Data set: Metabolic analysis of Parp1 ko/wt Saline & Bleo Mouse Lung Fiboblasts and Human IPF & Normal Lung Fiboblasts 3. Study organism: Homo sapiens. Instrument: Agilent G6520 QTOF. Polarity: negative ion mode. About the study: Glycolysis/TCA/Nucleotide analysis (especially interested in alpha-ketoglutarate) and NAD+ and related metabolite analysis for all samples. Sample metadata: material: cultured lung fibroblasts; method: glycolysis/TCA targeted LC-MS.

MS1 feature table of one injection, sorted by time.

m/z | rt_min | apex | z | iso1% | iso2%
728.990 | 19.87 | 5.0e2 | - | - | -
440.877 | 19.87 | 4.9e2 | - | - | -
999.016 | 19.87 | 4.6e2 | - | - | -
257.816 | 19.89 | 5.6e2 | - | - | -
440.868 | 19.89 | 4.9e2 | - | - | -
337.894 | 19.90 | 5.1e2 | - | - | -
167.979 | 19.94 | 6.7e2 | - | - | -
400.906 | 19.94 | 6.5e2 | - | - | -
195.028 | 19.94 | 4.9e2 | - | - | -
244.951 | 19.95 | 8.4e2 | - | - | -
310.900 | 19.95 | 6.3e2 | - | - | -
255.824 | 19.95 | 4.9e2 | - | - | -
167.976 | 19.97 | 6.7e2 | - | - | -
856.984 | 19.97 | 6.3e2 | - | - | -
343.070 | 19.97 | 5.4e2 | - | - | -
226.941 | 19.97 | 4.9e2 | - | - | -
152.937 | 19.97 | 4.8e2 | - | - | -
209.063 | 19.97 | 4.6e2 | - | - | -
285.096 | 19.99 | 1.0e3 | - | - | -
148.962 | 19.99 | 5.4e2 | - | - | -
78.959 | 20.00 | 8.7e2 | - | - | -
338.895 | 20.00 | 6.1e2 | - | - | -
323.933 | 20.00 | 6.0e2 | - | - | -
130.087 | 20.02 | 7.5e2 | - | - | -
281.250 | 20.02 | 5.4e2 | - | - | -
380.903 | 20.02 | 5.1e2 | - | - | -
310.904 | 20.04 | 6.8e2 | - | - | -
300.013 | 20.05 | 4.8e2 | - | - | -
119.134 | 20.07 | 9.2e2 | - | - | -
152.935 | 20.07 | 5.8e2 | - | - | -
129.090 | 20.07 | 5.7e2 | - | - | -
156.944 | 20.09 | 7.9e2 | - | - | -
996.292 | 20.09 | 6.7e2 | - | - | -
249.038 | 20.12 | 9.5e2 | - | - | -
255.826 | 20.12 | 5.4e2 | - | - | -
176.044 | 20.14 | 1.0e3 | - | - | -
332.914 | 20.14 | 9.4e2 | - | - | -
433.298 | 20.14 | 5.4e2 | - | - | -
241.217 | 20.15 | 7.9e2 | - | - | -
337.899 | 20.15 | 6.9e2 | - | - | -
474.842 | 20.20 | 4.9e2 | - | - | -
380.903 | 20.20 | 4.8e2 | - | - | -
193.052 | 20.22 | 9.4e2 | - | - | -
177.034 | 20.22 | 5.2e2 | - | - | -
209.061 | 20.22 | 4.7e2 | - | - | -
372.971 | 20.24 | 7.6e2 | - | - | -
211.931 | 20.24 | 5.3e2 | - | - | -
227.200 | 20.24 | 4.7e2 | - | - | -
223.019 | 20.25 | 6.4e2 | - | - | -
331.917 | 20.25 | 6.2e2 | - | - | -
380.910 | 20.25 | 5.9e2 | - | - | -
197.805 | 20.27 | 6.1e2 | - | - | -
313.906 | 20.27 | 5.5e2 | - | - | -
249.036 | 20.32 | 1.0e3 | - | - | -
235.178 | 20.32 | 6.7e2 | - | - | -
257.818 | 20.32 | 5.3e2 | - | - | -
255.820 | 20.34 | 7.8e2 | - | - | -
155.946 | 20.35 | 8.1e2 | - | - | -
335.900 | 20.35 | 7.4e2 | - | - | -
350.855 | 20.35 | 5.1e2 | - | - | -
310.900 | 20.39 | 9.7e2 | - | - | -
259.920 | 20.39 | 8.6e2 | - | - | -
501.261 | 20.39 | 5.5e2 | - | - | -
287.913 | 20.40 | 8.1e2 | - | - | -
177.040 | 20.40 | 5.1e2 | - | - | -
192.955 | 20.40 | 4.6e2 | - | - | -
211.933 | 20.42 | 6.3e2 | - | - | -
331.913 | 20.42 | 5.6e2 | - | - | -
227.202 | 20.42 | 5.5e2 | - | - | -
305.020 | 20.42 | 5.5e2 | - | - | -
1007.989 | 20.42 | 4.9e2 | - | - | -
581.957 | 20.42 | 4.6e2 | - | - | -
235.181 | 20.44 | 6.6e2 | - | - | -
343.071 | 20.44 | 4.6e2 | - | - | -
281.246 | 20.45 | 7.2e2 | - | - | -
121.029 | 20.45 | 6.9e2 | - | - | -
311.909 | 20.47 | 7.1e2 | - | - | -
635.358 | 20.47 | 6.5e2 | - | - | -
214.913 | 20.47 | 6.3e2 | - | - | -
195.903 | 20.47 | 6.2e2 | - | - | -
211.929 | 20.47 | 4.8e2 | - | - | -
433.292 | 20.49 | 6.8e2 | - | - | -
212.932 | 20.49 | 4.8e2 | - | - | -
256.238 | 20.50 | 1.1e3 | - | - | -
152.934 | 20.50 | 7.1e2 | - | - | -
489.279 | 20.50 | 6.6e2 | - | - | -
263.047 | 20.50 | 5.3e2 | - | - | -
171.137 | 20.52 | 6.5e2 | - | - | -
338.895 | 20.52 | 6.2e2 | - | - | -
474.835 | 20.52 | 5.3e2 | - | - | -
1080.004 | 20.53 | 6.3e2 | - | - | -
969.000 | 20.53 | 5.0e2 | - | - | -
310.898 | 20.55 | 6.7e2 | - | - | -
248.045 | 20.58 | 8.4e2 | - | - | -
287.910 | 20.60 | 1.0e3 | - | - | -
311.912 | 20.60 | 6.7e2 | - | - | -
635.353 | 20.60 | 6.1e2 | - | - | -
366.883 | 20.60 | 5.5e2 | - | - | -
1010.023 | 20.60 | 4.8e2 | - | - | -
176.042 | 20.62 | 8.0e2 | - | - | -
329.918 | 20.62 | 5.6e2 | - | - | -
276.931 | 20.63 | 7.4e2 | - | - | -
299.003 | 20.63 | 6.6e2 | - | - | -
235.177 | 20.63 | 6.4e2 | - | - | -
978.984 | 20.63 | 5.9e2 | - | - | -
121.034 | 20.63 | 5.8e2 | - | - | -
306.075 | 20.63 | 5.0e2 | - | - | -
827.990 | 20.65 | 7.3e2 | - | - | -
152.938 | 20.65 | 7.1e2 | - | - | -
121.029 | 20.65 | 4.6e2 | - | - | -
130.087 | 20.67 | 6.3e2 | - | - | -
176.986 | 20.68 | 6.7e2 | - | - | -
301.012 | 20.68 | 6.7e2 | - | - | -
996.280 | 20.68 | 5.9e2 | - | - | -
581.952 | 20.68 | 5.7e2 | - | - | -
325.016 | 20.68 | 4.8e2 | - | - | -
335.901 | 20.70 | 8.3e2 | - | - | -
255.822 | 20.70 | 6.9e2 | - | - | -
171.135 | 20.72 | 5.9e2 | - | - | -
289.909 | 20.72 | 4.5e2 | - | - | -
364.888 | 20.73 | 9.3e2 | - | - | -
156.945 | 20.73 | 7.2e2 | - | - | -
119.135 | 20.77 | 9.5e2 | - | - | -
212.927 | 20.78 | 6.2e2 | - | - | -
290.904 | 20.78 | 4.6e2 | - | - | -
338.897 | 20.82 | 6.4e2 | - | - | -
241.213 | 20.82 | 6.4e2 | - | - | -
372.967 | 20.82 | 5.9e2 | - | - | -
219.842 | 20.82 | 5.4e2 | - | - | -
241.218 | 20.83 | 6.5e2 | - | - | -
214.916 | 20.83 | 5.0e2 | - | - | -
294.990 | 20.83 | 4.9e2 | - | - | -
211.928 | 20.83 | 4.7e2 | - | - | -
806.231 | 20.87 | 8.8e2 | - | - | -
134.892 | 20.87 | 8.5e2 | - | - | -
311.906 | 20.87 | 7.8e2 | - | - | -
709.943 | 20.87 | 6.5e2 | - | - | -
299.007 | 20.87 | 5.4e2 | - | - | -
260.918 | 20.88 | 6.2e2 | - | - | -
227.198 | 20.90 | 7.1e2 | - | - | -
198.954 | 20.90 | 6.8e2 | - | - | -
440.866 | 20.92 | 6.3e2 | - | - | -
121.029 | 20.93 | 5.5e2 | - | - | -
474.839 | 20.95 | 7.4e2 | - | - | -
343.071 | 20.95 | 6.1e2 | - | - | -
249.034 | 20.97 | 1.0e3 | - | - | -
442.015 | 20.97 | 9.8e2 | - | - | -
193.051 | 20.97 | 6.1e2 | - | - | -
404.552 | 20.97 | 5.4e2 | - | - | -
134.047 | 20.97 | 5.3e2 | - | - | -
989.003 | 20.97 | 5.1e2 | - | - | -
305.018 | 20.97 | 4.9e2 | - | - | -
474.843 | 20.98 | 8.0e2 | - | - | -
171.138 | 20.98 | 6.3e2 | - | - | -
581.959 | 20.98 | 6.1e2 | - | - | -
338.891 | 20.98 | 5.1e2 | - | - | -
301.011 | 21.00 | 7.4e2 | - | - | -
281.245 | 21.00 | 6.3e2 | - | - | -
116.971 | 21.02 | 8.9e2 | - | - | -
143.106 | 21.02 | 7.1e2 | - | - | -
176.044 | 21.03 | 7.9e2 | - | - | -
380.904 | 21.03 | 5.8e2 | - | - | -
152.933 | 21.03 | 4.8e2 | - | - | -
857.978 | 21.05 | 1.0e3 | - | - | -
192.953 | 21.05 | 4.6e2 | - | - | -
311.909 | 21.07 | 8.1e2 | - | - | -
257.820 | 21.07 | 4.7e2 | - | - | -
364.884 | 21.08 | 8.6e2 | - | - | -
235.179 | 21.08 | 5.8e2 | - | - | -
331.915 | 21.08 | 5.7e2 | - | - | -
856.980 | 21.10 | 8.2e2 | - | - | -
338.986 | 21.10 | 7.5e2 | - | - | -
1007.994 | 21.10 | 7.5e2 | - | - | -
338.896 | 21.10 | 7.0e2 | - | - | -
882.022 | 21.10 | 6.7e2 | - | - | -
281.250 | 21.10 | 6.6e2 | - | - | -
1177.239 | 21.10 | 6.6e2 | - | - | -
693.968 | 21.10 | 6.5e2 | - | - | -
305.024 | 21.10 | 5.5e2 | - | - | -
1034.988 | 21.11 | 5.2e2 | - | - | -
274.880 | 21.11 | 4.8e2 | - | - | -
433.293 | 21.13 | 7.1e2 | - | - | -
289.910 | 21.15 | 4.9e2 | - | - | -
155.946 | 21.16 | 8.5e2 | - | - | -
209.067 | 21.16 | 4.8e2 | - | - | -
241.216 | 21.18 | 5.3e2 | - | - | -
382.546 | 21.18 | 5.0e2 | - | - | -
728.992 | 21.18 | 5.0e2 | - | - | -
284.265 | 21.20 | 7.2e2 | - | - | -
440.870 | 21.20 | 6.6e2 | - | - | -
116.970 | 21.21 | 8.3e2 | - | - | -
337.896 | 21.21 | 7.8e2 | - | - | -
338.994 | 21.21 | 6.4e2 | - | - | -
372.968 | 21.21 | 5.5e2 | - | - | -
744.082 | 21.23 | 9.3e2 | - | - | -
235.181 | 21.23 | 6.3e2 | - | - | -
301.008 | 21.23 | 5.3e2 | - | - | -
212.928 | 21.23 | 4.9e2 | - | - | -
766.097 | 21.23 | 4.8e2 | - | - | -
372.973 | 21.23 | 4.8e2 | - | - | -
257.818 | 21.26 | 5.3e2 | - | - | -
371.537 | 21.30 | 8.9e2 | - | - | -
285.098 | 21.30 | 8.6e2 | - | - | -
978.977 | 21.30 | 6.6e2 | - | - | -
366.886 | 21.30 | 5.1e2 | - | - | -
440.875 | 21.31 | 6.6e2 | - | - | -
1063.013 | 21.31 | 6.5e2 | - | - | -
909.055 | 21.31 | 5.2e2 | - | - | -
121.030 | 21.33 | 6.5e2 | - | - | -
693.973 | 21.36 | 4.6e2 | - | - | -
116.966 | 21.38 | 7.2e2 | - | - | -
192.955 | 21.38 | 4.6e2 | - | - | -
982.280 | 21.40 | 9.1e2 | - | - | -
489.283 | 21.40 | 5.8e2 | - | - | -
176.981 | 21.41 | 7.0e2 | - | - | -
503.274 | 21.41 | 4.9e2 | - | - | -
331.918 | 21.43 | 8.4e2 | - | - | -
227.202 | 21.43 | 5.3e2 | - | - | -
306.074 | 21.45 | 6.4e2 | - | - | -
257.821 | 21.45 | 6.2e2 | - | - | -
364.888 | 21.46 | 1.0e3 | - | - | -
329.920 | 21.46 | 6.6e2 | - | - | -
235.179 | 21.46 | 4.6e2 | - | - | -
214.912 | 21.48 | 5.8e2 | - | - | -
129.088 | 21.51 | 5.2e2 | - | - | -
260.918 | 21.53 | 7.6e2 | - | - | -
248.043 | 21.53 | 4.8e2 | - | - | -
305.016 | 21.55 | 9.9e2 | - | - | -
940.004 | 21.55 | 9.3e2 | - | - | -
335.900 | 21.55 | 9.1e2 | - | - | -
116.971 | 21.55 | 7.6e2 | - | - | -
223.018 | 21.55 | 6.3e2 | - | - | -
196.902 | 21.55 | 5.8e2 | - | - | -
257.818 | 21.55 | 5.0e2 | - | - | -
1032.003 | 21.55 | 4.8e2 | - | - | -
186.973 | 21.56 | 7.2e2 | - | - | -
310.901 | 21.58 | 8.5e2 | - | - | -
285.099 | 21.60 | 8.8e2 | - | - | -
329.921 | 21.60 | 6.5e2 | - | - | -
503.271 | 21.60 | 5.4e2 | - | - | -
433.296 | 21.60 | 5.3e2 | - | - | -
235.181 | 21.60 | 5.1e2 | - | - | -
281.245 | 21.61 | 7.1e2 | - | - | -
195.032 | 21.61 | 4.6e2 | - | - | -
256.237 | 21.63 | 1.0e3 | - | - | -
274.881 | 21.63 | 6.4e2 | - | - | -
440.871 | 21.65 | 8.5e2 | - | - | -
284.269 | 21.65 | 7.2e2 | - | - | -
227.201 | 21.65 | 4.8e2 | - | - | -
157.123 | 21.66 | 1.0e3 | - | - | -
208.070 | 21.66 | 7.5e2 | - | - | -
152.936 | 21.66 | 7.1e2 | - | - | -
134.894 | 21.68 | 8.0e2 | - | - | -
192.955 | 21.68 | 5.2e2 | - | - | -
635.355 | 21.68 | 4.7e2 | - | - | -
119.135 | 21.69 | 1.0e3 | - | - | -
489.272 | 21.69 | 4.9e2 | - | - | -
249.036 | 21.71 | 1.0e3 | - | - | -
211.931 | 21.71 | 6.9e2 | - | - | -
337.896 | 21.74 | 8.0e2 | - | - | -
378.991 | 21.78 | 7.3e2 | - | - | -
487.284 | 21.79 | 1.0e3 | - | - | -
366.884 | 21.79 | 5.5e2 | - | - | -
489.280 | 21.79 | 5.1e2 | - | - | -
261.060 | 21.81 | 1.0e3 | - | - | -
301.007 | 21.81 | 6.3e2 | - | - | -
305.021 | 21.81 | 5.4e2 | - | - | -
176.045 | 21.83 | 8.6e2 | - | - | -
257.815 | 21.83 | 5.8e2 | - | - | -
191.017 | 21.84 | 9.0e2 | - | - | -
116.967 | 21.84 | 7.5e2 | - | - | -
338.899 | 21.84 | 7.1e2 | - | - | -
259.918 | 21.86 | 1.0e3 | - | - | -
214.913 | 21.86 | 5.9e2 | - | - | -
693.969 | 21.86 | 4.6e2 | - | - | -
426.021 | 21.89 | 5.9e2 | - | - | -
433.292 | 21.89 | 5.7e2 | - | - | -
439.875 | 21.89 | 5.2e2 | - | - | -
285.099 | 21.91 | 8.8e2 | - | - | -
470.254 | 21.91 | 4.6e2 | - | - | -
191.021 | 21.94 | 7.1e2 | - | - | -
397.861 | 21.94 | 5.3e2 | - | - | -
115.075 | 21.96 | 6.8e2 | - | - | -
958.242 | 21.98 | 7.2e2 | - | - | -
395.863 | 21.99 | 5.3e2 | - | - | -
176.981 | 21.99 | 5.1e2 | - | - | -
241.215 | 22.01 | 5.7e2 | - | - | -
372.971 | 22.03 | 6.0e2 | - | - | -
398.861 | 22.03 | 5.4e2 | - | - | -
116.969 | 22.04 | 9.1e2 | - | - | -
198.954 | 22.04 | 5.6e2 | - | - | -
994.034 | 22.06 | 4.9e2 | - | - | -
197.039 | 22.09 | 1.0e3 | - | - | -
1063.019 | 22.09 | 9.5e2 | - | - | -
257.818 | 22.09 | 6.4e2 | - | - | -
223.023 | 22.09 | 6.4e2 | - | - | -
299.004 | 22.09 | 6.1e2 | - | - | -
255.823 | 22.09 | 6.0e2 | - | - | -
186.974 | 22.09 | 5.2e2 | - | - | -
142.018 | 22.11 | 6.6e2 | - | - | -
725.533 | 22.11 | 6.4e2 | - | - | -
1007.987 | 22.11 | 6.4e2 | - | - | -
728.992 | 22.11 | 6.0e2 | - | - | -
1034.978 | 22.11 | 4.7e2 | - | - | -
338.894 | 22.13 | 7.7e2 | - | - | -
230.917 | 22.13 | 4.6e2 | - | - | -
379.910 | 22.14 | 5.1e2 | - | - | -
274.880 | 22.16 | 6.1e2 | - | - | -
196.903 | 22.18 | 5.5e2 | - | - | -
299.000 | 22.18 | 5.0e2 | - | - | -
518.846 | 22.18 | 4.7e2 | - | - | -
176.984 | 22.19 | 6.4e2 | - | - | -
235.178 | 22.21 | 5.2e2 | - | - | -
487.284 | 22.23 | 9.3e2 | - | - | -
978.980 | 22.27 | 8.8e2 | - | - | -
856.980 | 22.27 | 8.3e2 | - | - | -
1177.235 | 22.27 | 7.2e2 | - | - | -
1034.989 | 22.27 | 6.0e2 | - | - | -
989.013 | 22.27 | 5.8e2 | - | - | -
1090.035 | 22.27 | 4.9e2 | - | - | -
910.001 | 22.27 | 4.7e2 | - | - | -
208.070 | 22.29 | 6.7e2 | - | - | -
152.937 | 22.29 | 5.3e2 | - | - | -
248.040 | 22.29 | 4.7e2 | - | - | -
329.920 | 22.31 | 8.8e2 | - | - | -
331.915 | 22.31 | 6.6e2 | - | - | -
1010.013 | 22.31 | 4.6e2 | - | - | -
212.929 | 22.32 | 5.1e2 | - | - | -
299.005 | 22.34 | 8.2e2 | - | - | -
249.036 | 22.36 | 9.6e2 | - | - | -
785.973 | 22.36 | 7.3e2 | - | - | -
310.905 | 22.36 | 6.0e2 | - | - | -
489.277 | 22.36 | 5.7e2 | - | - | -
276.933 | 22.37 | 8.5e2 | - | - | -
197.044 | 22.37 | 7.1e2 | - | - | -
214.913 | 22.37 | 6.2e2 | - | - | -
969.003 | 22.37 | 4.9e2 | - | - | -
978.970 | 22.39 | 1.0e3 | - | - | -
709.940 | 22.39 | 6.2e2 | - | - | -
142.021 | 22.39 | 6.1e2 | - | - | -
693.969 | 22.39 | 5.9e2 | - | - | -
173.077 | 22.41 | 5.5e2 | - | - | -
306.075 | 22.41 | 4.9e2 | - | - | -
337.894 | 22.42 | 9.0e2 | - | - | -
470.257 | 22.42 | 4.5e2 | - | - | -
121.031 | 22.46 | 6.5e2 | - | - | -
263.052 | 22.46 | 5.9e2 | - | - | -
186.971 | 22.47 | 5.0e2 | - | - | -
171.101 | 22.47 | 4.9e2 | - | - | -
310.900 | 22.49 | 7.6e2 | - | - | -
395.869 | 22.49 | 4.8e2 | - | - | -
259.923 | 22.51 | 9.2e2 | - | - | -
171.139 | 22.51 | 6.5e2 | - | - | -
214.915 | 22.51 | 6.5e2 | - | - | -
248.043 | 22.51 | 5.2e2 | - | - | -
329.923 | 22.56 | 9.4e2 | - | - | -
192.960 | 22.57 | 5.4e2 | - | - | -
152.936 | 22.59 | 5.6e2 | - | - | -
311.910 | 22.61 | 9.0e2 | - | - | -
196.904 | 22.61 | 4.8e2 | - | - | -
380.905 | 22.62 | 8.7e2 | - | - | -
581.957 | 22.62 | 8.2e2 | - | - | -
887.984 | 22.62 | 5.8e2 | - | - | -
198.955 | 22.62 | 5.6e2 | - | - | -
274.880 | 22.62 | 5.0e2 | - | - | -
709.945 | 22.64 | 5.3e2 | - | - | -
470.250 | 22.64 | 4.6e2 | - | - | -
387.021 | 22.67 | 6.7e2 | - | - | -
882.022 | 22.67 | 6.7e2 | - | - | -
223.020 | 22.67 | 5.8e2 | - | - | -
284.266 | 22.69 | 8.6e2 | - | - | -
785.976 | 22.69 | 8.1e2 | - | - | -
693.966 | 22.69 | 8.0e2 | - | - | -
378.990 | 22.69 | 6.8e2 | - | - | -
1007.984 | 22.69 | 6.2e2 | - | - | -
442.014 | 22.71 | 7.1e2 | - | - | -
331.915 | 22.74 | 9.2e2 | - | - | -
197.041 | 22.74 | 9.1e2 | - | - | -
372.969 | 22.74 | 5.8e2 | - | - | -
212.931 | 22.74 | 5.1e2 | - | - | -
884.008 | 22.74 | 5.0e2 | - | - | -
208.070 | 22.76 | 7.4e2 | - | - | -
227.201 | 22.76 | 5.6e2 | - | - | -
299.005 | 22.77 | 6.4e2 | - | - | -
186.970 | 22.77 | 5.5e2 | - | - | -
223.015 | 22.77 | 4.8e2 | - | - | -
193.052 | 22.79 | 7.8e2 | - | - | -
306.072 | 22.79 | 4.9e2 | - | - | -
940.001 | 22.79 | 4.7e2 | - | - | -
397.860 | 22.81 | 5.0e2 | - | - | -
318.888 | 22.81 | 5.0e2 | - | - | -
289.904 | 22.82 | 4.6e2 | - | - | -
287.911 | 22.84 | 1.0e3 | - | - | -
338.896 | 22.84 | 9.4e2 | - | - | -
475.841 | 22.84 | 4.5e2 | - | - | -
121.033 | 22.86 | 6.8e2 | - | - | -
379.913 | 22.86 | 6.4e2 | - | - | -
909.054 | 22.87 | 6.5e2 | - | - | -
785.980 | 22.87 | 5.9e2 | - | - | -
989.014 | 22.87 | 5.7e2 | - | - | -
